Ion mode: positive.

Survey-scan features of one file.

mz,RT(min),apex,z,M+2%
125.974,9.73,7.4e0,-,-
113.011,9.74,9.4e0,-,-
117.961,9.75,1.2e1,-,-
113.968,9.77,7.7e1,-,-
186.967,9.77,6.9e1,-,-
139.020,9.77,5.1e0,-,-
507.296,9.78,6.1e0,-,-
130.970,9.79,5.7e1,-,-
110.521,9.79,5.7e0,-,-
944.639,9.80,8.0e0,-,-
102.093,9.81,8.0e0,-,-
1183.430,9.82,1.0e1,-,-
149.040,9.82,1.0e1,-,-
139.993,9.83,3.8e1,-,-
117.937,9.83,7.1e0,-,-
163.996,9.83,6.4e0,-,-
101.071,9.84,1.1e1,-,-
115.971,9.85,2.6e1,-,-
303.895,9.85,1.6e1,-,-
159.972,9.85,1.4e1,-,-
183.086,9.86,5.4e1,-,-
111.519,9.86,2.0e1,-,-
144.999,9.86,7.1e0,-,-
165.995,9.87,1.0e1,-,-
111.984,9.89,2.1e1,-,-
153.979,9.89,1.0e1,-,-
113.965,9.89,9.3e1,-,-
113.018,9.89,1.3e1,-,-
141.962,9.91,6.1e1,-,-
130.970,9.91,6.0e1,-,-
127.981,9.92,4.1e0,-,-
101.079,9.93,9.1e0,-,-
387.184,9.94,1.3e1,-,-
241.891,9.96,2.9e1,-,-
437.184,9.98,3.0e1,-,-
112.016,9.99,7.6e1,-,-
143.967,10.01,2.7e1,-,-
182.984,10.01,2.6e1,-,-
141.002,10.01,2.1e1,-,-
432.250,10.01,8.0e0,-,-
117.965,10.02,1.4e1,-,-
446.260,10.03,1.0e2,-,-
184.991,10.03,2.6e1,-,-
145.943,10.03,1.8e1,-,-
100.011,10.03,1.0e1,-,-
113.968,10.04,7.3e1,-,-
110.018,10.05,3.5e1,-,-
141.966,10.05,7.6e1,-,-
186.967,10.05,5.4e1,-,-
101.504,10.06,5.8e0,-,-
103.968,10.06,3.0e0,-,-
115.968,10.08,3.3e1,-,-
318.308,10.08,2.7e1,-,-
119.081,10.08,7.8e0,-,-
110.522,10.08,6.1e0,-,-
161.973,10.08,3.0e0,-,-
339.296,10.09,8.6e0,-,-
128.958,10.10,5.9e1,-,-
159.970,10.10,1.5e1,-,-
297.249,10.12,2.2e1,-,-
101.066,10.12,9.1e0,-,-
109.522,10.14,6.1e0,-,-
130.974,10.16,5.9e1,-,-
110.020,10.16,4.2e1,-,-
171.999,10.16,1.3e1,-,-
112.019,10.17,8.0e1,-,-
298.247,10.17,5.1e0,-,-
415.226,10.18,5.6e1,-,-
184.993,10.18,3.1e1,-,-
114.969,10.20,1.4e1,-,-
107.087,10.21,1.3e1,-,-
107.081,10.22,1.0e1,-,-
182.997,10.22,1.7e1,-,-
124.960,10.22,6.4e0,-,-
415.204,10.23,2.7e1,-,-
112.516,10.23,1.7e1,-,-
706.345,10.24,6.6e1,-,-
113.014,10.24,1.2e1,-,-
703.419,10.24,9.1e0,-,-
677.385,10.25,9.3e1,-,-
733.304,10.25,6.1e1,-,-
135.122,10.25,5.5e1,-,-
191.187,10.25,4.1e1,-,-
360.319,10.25,3.4e1,-,-
835.216,10.25,8.1e0,-,-
706.831,10.26,3.5e1,-,-
572.234,10.26,1.4e1,-,-
102.096,10.26,1.0e1,-,-
366.158,10.27,9.8e1,-,-
704.343,10.27,8.0e1,2,-
701.366,10.27,8.5e1,-,-
705.837,10.27,6.3e1,-,-
569.245,10.27,4.4e1,-,-
673.286,10.27,1.8e1,-,-
752.307,10.27,1.5e1,-,-
813.193,10.27,8.2e0,-,-
115.968,10.28,2.6e1,-,-
111.525,10.28,2.6e1,-,-
145.948,10.28,1.8e1,-,-
258.905,10.28,1.0e1,-,-
101.071,10.28,9.1e0,-,-
244.241,10.28,8.1e0,-,-
297.235,10.30,1.5e1,-,-
112.956,10.30,1.2e1,-,-
141.966,10.31,7.2e1,-,-
109.103,10.31,1.4e1,-,-
404.350,10.31,1.3e1,-,-
1062.605,10.31,7.1e0,-,-
382.272,10.32,2.9e1,-,-
297.245,10.32,2.9e1,-,-
701.378,10.33,6.7e1,-,-
100.509,10.33,3.3e1,-,-
515.326,10.33,5.0e1,-,-
139.991,10.33,4.5e1,-,-
1032.557,10.33,3.3e1,-,-
112.518,10.34,2.2e1,-,-
112.966,10.34,1.5e1,-,-
337.247,10.35,9.5e1,-,-
368.150,10.35,5.4e1,-,-
111.519,10.35,3.2e1,-,-
572.226,10.35,1.2e1,-,-
381.271,10.36,1.0e2,-,-
100.507,10.36,2.7e1,-,-
115.967,10.36,2.5e1,-,-
477.281,10.37,1.0e2,-,-
406.180,10.37,1.9e1,-,-
109.098,10.37,8.7e0,-,-
716.332,10.37,8.1e0,-,-
499.295,10.38,2.3e1,-,-
1153.689,10.38,1.3e1,-,-
623.215,10.38,9.1e0,-,-
125.985,10.38,4.1e0,-,-
158.967,10.39,1.1e2,-,-
478.286,10.39,2.2e1,-,-
376.310,10.39,1.9e1,-,-
701.365,10.40,6.2e1,-,-
618.247,10.41,2.0e1,-,-
101.504,10.41,8.1e0,-,-
114.078,10.41,8.1e0,-,-
391.315,10.42,1.5e1,-,-
540.318,10.43,4.8e1,-,-
366.656,10.44,2.6e1,-,-
772.331,10.44,8.1e0,-,-
705.352,10.44,4.3e1,-,-
732.301,10.44,3.4e1,-,-
572.303,10.44,1.3e1,-,-
498.321,10.45,5.6e1,-,-
706.813,10.45,1.3e1,-,-
139.995,10.46,3.3e1,-,-
521.239,10.47,2.7e1,-,-
110.523,10.47,1.0e1,-,-
128.954,10.48,4.6e1,-,-
113.967,10.49,6.1e1,-,-
110.022,10.49,4.2e1,-,-
141.000,10.49,1.7e1,-,-
261.228,10.50,1.1e2,-,-
335.265,10.50,9.7e1,-,-
707.282,10.50,1.4e1,-,-
696.399,10.51,3.8e1,-,-
515.325,10.53,4.8e1,-,-
706.861,10.53,2.1e1,-,-
100.014,10.53,1.2e1,-,-
1045.576,10.53,6.1e0,-,-
184.993,10.54,2.4e1,-,-
126.962,10.54,9.1e0,-,-
1049.585,10.54,8.3e0,-,-
701.360,10.55,7.6e1,-,-
181.127,10.55,3.8e1,-,-
115.974,10.55,2.2e1,-,-
262.229,10.55,1.9e1,-,-
112.519,10.55,1.9e1,-,-
813.211,10.55,8.1e0,-,-
101.505,10.55,5.6e0,-,-
113.013,10.56,8.8e0,-,-
1370.745,10.57,8.1e0,-,-
100.510,10.58,3.3e1,-,-
159.972,10.58,1.3e1,-,-
241.885,10.59,2.2e1,-,-
1152.682,10.59,1.0e1,-,-
101.014,10.60,1.0e1,-,-
477.285,10.61,9.5e1,-,-
701.374,10.61,5.3e1,-,-
114.981,10.61,6.4e0,-,-
540.309,10.62,5.3e1,-,-
113.018,10.62,1.4e1,-,-
469.137,10.62,7.7e0,-,-
705.338,10.63,2.7e1,-,-
101.072,10.63,1.3e1,-,-
155.013,10.63,9.7e0,-,-
540.319,10.64,4.8e1,-,-
673.294,10.64,1.4e1,-,-
354.281,10.65,1.0e2,-,-
452.254,10.65,3.7e1,-,-
184.989,10.65,2.7e1,-,-
154.992,10.66,2.0e1,-,-
165.988,10.66,1.1e1,-,-
115.971,10.67,2.9e1,-,-
242.890,10.67,7.1e0,-,-
139.025,10.67,7.1e0,-,-
100.017,10.68,1.0e1,-,-
128.959,10.69,4.5e1,-,-
452.244,10.69,2.3e1,-,-
184.982,10.70,2.6e1,-,-
577.278,10.70,2.3e1,-,-
140.999,10.70,1.9e1,-,-
702.362,10.70,1.7e1,-,-
114.077,10.71,9.1e0,-,-
497.303,10.71,2.5e1,-,-
101.510,10.71,9.1e0,-,-
521.097,10.71,4.1e0,-,-
139.994,10.72,4.3e1,-,-
111.984,10.73,2.2e1,-,-
141.969,10.75,7.5e1,-,-
432.204,10.75,1.2e1,-,-
140.958,10.75,7.0e0,-,-
478.285,10.76,1.3e1,-,-
412.217,10.76,1.1e1,-,-
540.322,10.77,2.2e1,-,-
1017.546,10.77,1.6e1,-,-
128.955,10.77,4.8e1,-,-
477.288,10.79,6.0e1,-,-
1046.571,10.79,3.2e1,1,-
145.945,10.79,1.3e1,-,-
287.622,10.79,8.5e0,-,-
125.973,10.80,5.1e0,-,-
1046.522,10.81,3.6e1,-,-
130.970,10.81,3.5e1,-,-
115.970,10.81,2.5e1,-,-
117.962,10.81,1.5e1,-,-
258.893,10.81,1.4e1,-,-
142.985,10.81,8.7e0,-,-
111.524,10.82,3.1e1,-,-
102.091,10.82,5.1e0,-,-
100.509,10.82,3.8e1,-,-
241.893,10.82,2.7e1,-,-
124.961,10.82,6.1e0,-,-
113.967,10.83,6.8e1,-,-
171.153,10.83,5.1e0,-,-
492.274,10.84,2.8e1,-,-
102.014,10.85,4.1e0,-,-
595.284,10.86,3.2e1,-,-
126.971,10.86,1.2e1,-,-
186.970,10.87,4.8e1,-,-
111.521,10.87,2.8e1,-,-
452.224,10.87,1.4e1,-,-
618.263,10.87,1.3e1,-,-
157.006,10.87,1.1e1,-,-
113.017,10.89,1.8e1,-,-
115.973,10.90,3.5e1,-,-
1046.564,10.90,3.3e1,-,-
125.954,10.90,3.0e0,-,-
353.278,10.91,6.1e0,-,-
101.069,10.92,1.9e1,-,-
112.519,10.92,1.6e1,-,-
1016.539,10.93,5.5e1,-,-
126.969,10.93,1.1e1,-,-
520.280,10.94,4.7e1,-,-
110.020,10.96,4.3e1,-,-
334.136,10.96,1.0e1,-,-
115.967,10.97,3.2e1,-,-
427.763,10.97,5.1e0,-,-
102.088,10.98,1.1e1,-,-
111.982,10.99,2.2e1,-,-
330.128,10.99,1.0e1,-,-
113.966,11.00,5.9e1,-,-
111.523,11.01,3.3e1,-,-
100.965,11.01,5.9e0,-,-
278.230,11.02,8.2e1,-,-
100.511,11.04,3.6e1,-,-
517.324,11.04,4.8e0,-,-
101.013,11.04,7.1e0,-,-
110.022,11.05,4.1e1,-,-
169.983,11.05,1.8e1,-,-
171.996,11.05,6.1e0,-,-
100.012,11.08,1.1e1,-,-
733.334,11.08,8.1e0,-,-
141.020,11.09,9.1e0,-,-
187.579,11.09,6.1e0,-,-
500.276,11.10,5.0e1,-,-
114.078,11.12,1.1e1,-,-
531.166,11.12,6.1e0,-,-
110.019,11.13,3.7e1,-,-
143.965,11.14,3.6e1,-,-
153.994,11.15,1.1e1,-,-
140.997,11.16,1.8e1,-,-
480.310,11.17,7.0e1,-,-
139.992,11.17,4.9e1,-,-
130.967,11.17,2.8e1,-,-
452.248,11.18,7.2e1,-,-
186.969,11.18,4.5e1,-,-
548.293,11.18,1.6e1,-,-
480.631,11.18,7.5e0,-,-
547.282,11.19,1.3e1,-,-
259.200,11.19,1.2e1,-,-
158.969,11.20,8.5e1,-,-
155.003,11.20,1.9e1,-,-
619.262,11.20,5.4e1,-,-
702.399,11.20,1.7e1,-,-
562.166,11.22,1.7e1,-,-
452.254,11.23,6.3e1,-,-
701.380,11.23,4.4e1,-,-
100.511,11.23,3.4e1,-,-
412.222,11.23,3.4e1,-,-
130.970,11.23,2.8e1,-,-
138.981,11.23,1.1e1,-,-
392.179,11.23,8.1e0,-,-
469.099,11.25,1.3e1,-,-
159.969,11.26,1.1e1,-,-
261.230,11.26,7.5e1,1,-
480.317,11.26,4.5e1,-,-
1010.546,11.26,1.3e1,-,-
546.367,11.27,8.4e1,-,-
487.257,11.28,1.0e2,-,-
561.177,11.28,3.6e1,-,-
143.964,11.28,3.1e1,-,-
183.002,11.29,1.5e1,-,-
113.968,11.30,5.2e1,-,-
569.240,11.31,3.0e1,-,-
478.999,11.31,8.1e0,-,-
158.968,11.32,7.4e1,-,-
523.789,11.33,1.3e1,-,-
1072.519,11.33,1.1e1,-,-
337.283,11.34,1.1e2,-,-
982.564,11.35,4.8e1,-,-
338.281,11.35,3.0e1,-,-
501.269,11.36,1.6e1,-,-
545.281,11.36,1.6e1,-,-
471.273,11.36,1.5e1,-,-
277.216,11.36,7.1e0,-,-
571.267,11.37,2.9e1,-,-
111.978,11.37,1.1e1,-,-
992.619,11.38,3.3e1,-,-
1046.698,11.39,7.1e0,-,-
534.230,11.40,2.0e1,-,-
1057.638,11.41,3.2e1,-,-
128.953,11.42,3.9e1,-,-
1052.603,11.42,2.5e1,-,-
115.973,11.42,2.4e1,-,-
621.237,11.42,1.4e1,-,-
529.253,11.42,1.3e1,-,-
623.235,11.43,1.5e1,-,-
1148.471,11.43,7.9e0,-,-
113.016,11.44,2.3e1,-,-
632.188,11.45,4.4e1,-,-
560.382,11.45,4.0e1,-,-
602.274,11.45,2.1e1,-,-
574.255,11.45,1.8e1,-,-
126.972,11.45,9.1e0,-,-
580.297,11.46,6.9e1,-,-
141.966,11.47,5.6e1,-,-
545.764,11.47,1.3e1,-,-
546.359,11.48,9.7e1,-,-
1051.639,11.48,8.4e1,-,-
568.245,11.48,5.4e1,-,-
130.975,11.48,3.2e1,-,-
992.604,11.48,2.5e1,-,-
112.521,11.48,1.8e1,-,-
406.183,11.49,3.3e1,-,-
143.966,11.49,2.8e1,-,-
101.070,11.49,1.3e1,-,-
571.245,11.50,3.9e1,-,-
128.956,11.50,3.6e1,-,-
431.202,11.50,2.5e1,-,-
263.243,11.50,2.3e1,-,-
632.201,11.51,3.3e1,-,-
610.260,11.51,2.0e1,-,-
534.353,11.52,1.7e1,-,-
186.970,11.53,3.8e1,-,-
460.283,11.53,3.6e1,-,-
480.305,11.53,6.3e1,-,-
1052.615,11.54,3.3e1,-,-
1057.646,11.55,1.5e1,-,-
623.230,11.55,1.2e1,-,-
511.263,11.56,4.4e1,1,-
545.801,11.56,1.5e1,-,-
337.280,11.57,5.0e1,-,-
545.227,11.57,1.4e1,-,-
406.160,11.57,1.1e1,-,-
469.236,11.58,1.1e2,-,-
982.536,11.58,2.0e1,-,-
101.507,11.59,1.2e1,-,-
101.069,11.59,1.1e1,-,-
1137.521,11.59,9.1e0,-,-
158.967,11.59,6.6e1,-,-
505.256,11.59,4.5e1,-,-
533.356,11.59,3.3e1,-,-
546.356,11.61,7.5e1,-,-
467.134,11.61,1.8e1,-,-
529.256,11.63,8.5e1,-,-
113.018,11.63,2.3e1,-,-
128.951,11.64,3.9e1,-,-
287.626,11.64,1.7e1,-,-
632.204,11.65,2.9e1,-,-
574.279,11.65,1.7e1,-,-
354.276,11.66,8.2e1,-,-
115.969,11.66,3.0e1,-,-
1043.595,11.66,1.2e1,-,-
141.006,11.70,2.5e1,-,-
101.078,11.70,1.0e1,-,-
139.993,11.71,5.8e1,-,-
